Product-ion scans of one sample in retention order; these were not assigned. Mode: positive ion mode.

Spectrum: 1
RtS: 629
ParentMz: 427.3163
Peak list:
90.9735 (I=902)
181.1217 (I=390)
188.1046 (I=902)
217.1272 (I=634)
255.0835 (I=536)
301.0773 (I=414)
304.2196 (I=414)
358.9917 (I=853)
379.3304 (I=512)
381.1270 (I=512)
388.1495 (I=463)
408.9978 (I=999)
424.9930 (I=804)
425.3306 (I=536)
$$$$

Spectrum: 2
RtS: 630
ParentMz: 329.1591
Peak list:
90.9754 (I=41)
107.9642 (I=54)
158.9721 (I=111)
162.9985 (I=77)
207.1210 (I=49)
273.2564 (I=62)
284.1574 (I=65)
327.1811 (I=77)
327.2461 (I=67)
329.1544 (I=999)
$$$$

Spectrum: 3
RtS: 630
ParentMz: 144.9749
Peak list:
103.9565 (I=28)
104.0443 (I=16)
117.9793 (I=18)
121.9660 (I=999)
122.9659 (I=23)
131.9606 (I=208)
132.9561 (I=22)
$$$$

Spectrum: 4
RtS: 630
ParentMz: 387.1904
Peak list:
127.0764 (I=160)
176.1478 (I=135)
250.9902 (I=104)
252.9675 (I=145)
283.1440 (I=98)
321.1561 (I=114)
323.0421 (I=109)
327.2386 (I=124)
341.1901 (I=212)
368.8317 (I=181)
385.1792 (I=150)
385.2555 (I=999)
385.2852 (I=595)
385.3498 (I=155)
$$$$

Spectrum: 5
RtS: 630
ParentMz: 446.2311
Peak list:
80.9465 (I=281)
118.9723 (I=408)
220.1572 (I=394)
236.0013 (I=506)
318.9922 (I=324)
341.2079 (I=408)
399.2413 (I=985)
404.9729 (I=450)
417.2553 (I=295)
431.2684 (I=338)
443.2302 (I=408)
443.3266 (I=999)
443.7146 (I=267)
444.2955 (I=478)
$$$$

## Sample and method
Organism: Homo sapiens
Acquired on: maXis impact HD
Extract: 90% ethanol-water
Material: stool (fecal swab)
Method: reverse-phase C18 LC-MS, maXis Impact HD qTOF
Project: American Gut Phase 1 - Metabolomics
Keywords: human, stool, fecal, metabolome
